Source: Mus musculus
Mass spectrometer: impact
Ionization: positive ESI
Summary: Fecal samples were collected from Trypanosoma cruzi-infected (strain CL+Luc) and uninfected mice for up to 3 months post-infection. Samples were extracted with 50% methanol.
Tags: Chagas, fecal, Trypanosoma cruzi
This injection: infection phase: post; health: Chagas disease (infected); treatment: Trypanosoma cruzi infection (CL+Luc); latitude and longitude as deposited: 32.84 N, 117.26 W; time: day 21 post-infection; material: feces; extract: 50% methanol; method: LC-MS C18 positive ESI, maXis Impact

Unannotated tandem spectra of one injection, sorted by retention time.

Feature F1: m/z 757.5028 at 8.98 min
* {117.0965, 91}
* {175.1377, 72}
* {233.1766, 40}
* {389.2531, 58}
* {447.2599, 42}
* {447.2956, 54}
* {505.3357, 42}
* {563.3774, 39}
* {621.3896, 41}
* {757.5017, 999}

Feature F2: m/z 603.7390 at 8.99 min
* {87.0514, 334}
* {117.0969, 501}
* {175.1362, 347}
* {389.2525, 483}
* {447.2956, 473}
* {600.3835, 347}
* {600.7305, 941}
* {601.0626, 999}
* {601.4017, 474}
* {601.7292, 297}

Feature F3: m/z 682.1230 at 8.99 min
* {87.0494, 527}
* {99.0863, 635}
* {103.0447, 480}
* {117.0963, 999}
* {133.0895, 678}
* {175.1378, 595}
* {678.7678, 633}
* {679.1036, 724}
* {679.4399, 845}
* {680.0922, 518}

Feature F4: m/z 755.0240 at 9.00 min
* {117.0957, 709}
* {157.1263, 357}
* {175.1385, 905}
* {233.1785, 393}
* {389.2208, 343}
* {447.2949, 478}
* {752.1566, 856}
* {752.4922, 999}
* {752.8270, 886}
* {753.1630, 403}

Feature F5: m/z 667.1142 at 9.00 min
* {103.0446, 482}
* {115.0800, 431}
* {117.0965, 745}
* {157.1262, 468}
* {175.1371, 399}
* {645.0851, 453}
* {664.0906, 999}
* {664.4276, 909}
* {665.0917, 614}
* {665.4156, 430}

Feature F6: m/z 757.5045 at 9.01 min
* {117.0962, 99}
* {175.1375, 90}
* {233.1794, 49}
* {389.2544, 56}
* {447.2933, 64}
* {505.3314, 48}
* {563.3468, 40}
* {621.3849, 39}
* {679.4273, 42}
* {757.5022, 999}

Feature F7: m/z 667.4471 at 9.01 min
* {87.0497, 292}
* {103.0448, 311}
* {117.0965, 999}
* {175.1375, 583}
* {177.1158, 316}
* {233.1788, 316}
* {664.0927, 601}
* {664.4289, 884}
* {664.7714, 321}
* {665.4180, 448}

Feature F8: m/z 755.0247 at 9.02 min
* {99.0869, 352}
* {117.0955, 999}
* {157.1262, 390}
* {175.1380, 568}
* {233.1782, 451}
* {447.2954, 358}
* {751.5142, 450}
* {752.1501, 695}
* {752.4899, 944}
* {752.8251, 577}

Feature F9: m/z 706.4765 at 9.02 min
* {99.0851, 469}
* {115.0805, 447}
* {117.0961, 999}
* {133.0901, 669}
* {175.1364, 706}
* {177.1157, 520}
* {389.2500, 378}
* {648.7675, 578}
* {649.1069, 769}
* {699.1019, 400}

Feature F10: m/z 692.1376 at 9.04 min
* {99.0859, 360}
* {115.0798, 407}
* {117.0965, 999}
* {133.0908, 639}
* {175.1370, 712}
* {233.1776, 416}
* {389.2545, 397}
* {447.2964, 531}
* {505.3331, 404}
* {563.3751, 389}

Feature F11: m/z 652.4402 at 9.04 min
* {103.0453, 395}
* {117.0963, 592}
* {175.1362, 421}
* {389.2528, 418}
* {447.2952, 437}
* {630.4153, 589}
* {649.4169, 999}
* {649.7521, 937}
* {650.0878, 950}
* {650.4058, 719}

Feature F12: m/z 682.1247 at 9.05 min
* {103.0441, 87}
* {115.0807, 99}
* {117.0954, 187}
* {175.1369, 223}
* {389.2533, 127}
* {678.7776, 823}
* {679.1144, 999}
* {679.4500, 763}
* {679.7791, 318}
* {680.1060, 201}

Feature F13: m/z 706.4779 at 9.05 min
* {99.0857, 513}
* {115.0800, 440}
* {117.0957, 999}
* {133.0904, 735}
* {175.1380, 688}
* {447.2915, 547}
* {505.3371, 461}
* {648.7726, 615}
* {649.1046, 501}
* {703.4604, 499}

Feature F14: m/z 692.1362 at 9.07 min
* {115.0800, 351}
* {117.0970, 999}
* {133.0920, 545}
* {157.1278, 312}
* {175.1378, 502}
* {177.1172, 279}
* {389.2510, 274}
* {447.2947, 433}
* {505.3323, 366}
* {689.1081, 273}

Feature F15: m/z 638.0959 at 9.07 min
* {87.0494, 643}
* {117.0976, 829}
* {175.1376, 645}
* {447.2942, 429}
* {634.7439, 723}
* {635.0740, 781}
* {635.1475, 999}
* {635.4131, 465}
* {636.0675, 398}
* {636.1528, 478}

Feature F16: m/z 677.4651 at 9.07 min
* {99.0865, 529}
* {115.0812, 442}
* {117.0959, 999}
* {175.1374, 830}
* {177.1188, 465}
* {233.1803, 407}
* {389.2513, 607}
* {447.2938, 573}
* {674.1024, 437}
* {674.4403, 770}

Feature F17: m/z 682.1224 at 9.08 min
* {117.0960, 165}
* {175.1377, 83}
* {447.2974, 75}
* {505.3337, 77}
* {624.4272, 75}
* {678.7805, 704}
* {679.1147, 999}
* {679.4493, 613}
* {679.7825, 246}
* {680.1119, 134}

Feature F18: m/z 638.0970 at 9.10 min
* {87.0498, 665}
* {103.0445, 523}
* {117.0959, 978}
* {175.1386, 739}
* {389.2568, 665}
* {447.2961, 708}
* {634.7411, 671}
* {635.0849, 999}
* {635.4097, 729}
* {635.7280, 616}

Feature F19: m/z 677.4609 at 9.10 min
* {99.0859, 476}
* {117.0963, 774}
* {133.0921, 473}
* {157.1277, 389}
* {175.1374, 999}
* {389.2514, 483}
* {447.2913, 526}
* {505.3409, 392}
* {674.1046, 418}
* {674.4411, 566}

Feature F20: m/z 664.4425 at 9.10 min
* {89.0660, 95}
* {117.0966, 181}
* {175.1387, 140}
* {447.2915, 161}
* {609.4184, 97}
* {661.4184, 140}
* {661.7490, 213}
* {662.0853, 127}
* {662.7375, 180}
* {664.4405, 999}

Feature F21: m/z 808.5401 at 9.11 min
* {99.0853, 51}
* {117.0959, 113}
* {157.1104, 40}
* {157.1253, 56}
* {175.1378, 74}
* {186.1274, 52}
* {389.2512, 41}
* {447.2933, 45}
* {563.3773, 49}
* {808.5364, 999}

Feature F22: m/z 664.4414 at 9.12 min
* {117.0958, 177}
* {133.0904, 143}
* {175.1364, 139}
* {389.2531, 133}
* {447.2946, 131}
* {505.3328, 108}
* {661.4150, 132}
* {661.7487, 111}
* {662.4097, 124}
* {664.4387, 999}

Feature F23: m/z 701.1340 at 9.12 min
* {87.0509, 147}
* {117.0963, 254}
* {175.1385, 150}
* {679.4553, 164}
* {698.1179, 248}
* {698.4532, 365}
* {698.7852, 178}
* {698.9756, 198}
* {699.1107, 163}
* {699.4776, 999}

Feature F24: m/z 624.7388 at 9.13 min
* {117.0957, 97}
* {175.1362, 135}
* {313.2018, 66}
* {389.2506, 113}
* {447.2969, 82}
* {461.2729, 75}
* {505.3313, 69}
* {519.3144, 67}
* {622.0286, 239}
* {624.7388, 999}

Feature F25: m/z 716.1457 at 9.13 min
* {117.0964, 999}
* {175.1362, 991}
* {233.1776, 429}
* {389.2552, 471}
* {447.2936, 381}
* {505.3370, 396}
* {563.3806, 345}
* {712.7888, 337}
* {713.1297, 494}
* {714.1044, 404}

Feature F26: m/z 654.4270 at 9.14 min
* {117.0939, 135}
* {133.0912, 104}
* {175.1377, 133}
* {233.1803, 111}
* {389.2500, 107}
* {447.2935, 189}
* {505.3325, 102}
* {563.3785, 130}
* {650.7393, 99}
* {654.4251, 999}

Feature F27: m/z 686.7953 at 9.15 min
* {87.0499, 398}
* {117.0959, 819}
* {133.0914, 520}
* {157.1273, 531}
* {683.4387, 999}
* {683.7743, 715}
* {684.1089, 555}
* {684.4459, 766}
* {684.9609, 564}
* {685.2094, 410}

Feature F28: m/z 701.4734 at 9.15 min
* {99.0864, 197}
* {115.0813, 172}
* {117.0956, 318}
* {133.0905, 233}
* {175.1383, 330}
* {679.1186, 196}
* {698.1172, 259}
* {698.4619, 332}
* {699.0969, 197}
* {699.4796, 999}

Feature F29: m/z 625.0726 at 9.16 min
* {117.0969, 140}
* {175.1369, 83}
* {233.1812, 74}
* {313.2017, 82}
* {389.2540, 104}
* {447.2907, 161}
* {505.3369, 139}
* {563.3793, 74}
* {622.0306, 205}
* {625.0733, 999}

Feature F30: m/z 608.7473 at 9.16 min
* {117.0965, 999}
* {175.1337, 678}
* {331.2141, 391}
* {371.2453, 370}
* {389.2533, 754}
* {447.2933, 457}
* {505.3347, 404}
* {507.2822, 357}
* {563.3737, 404}
* {605.3994, 863}
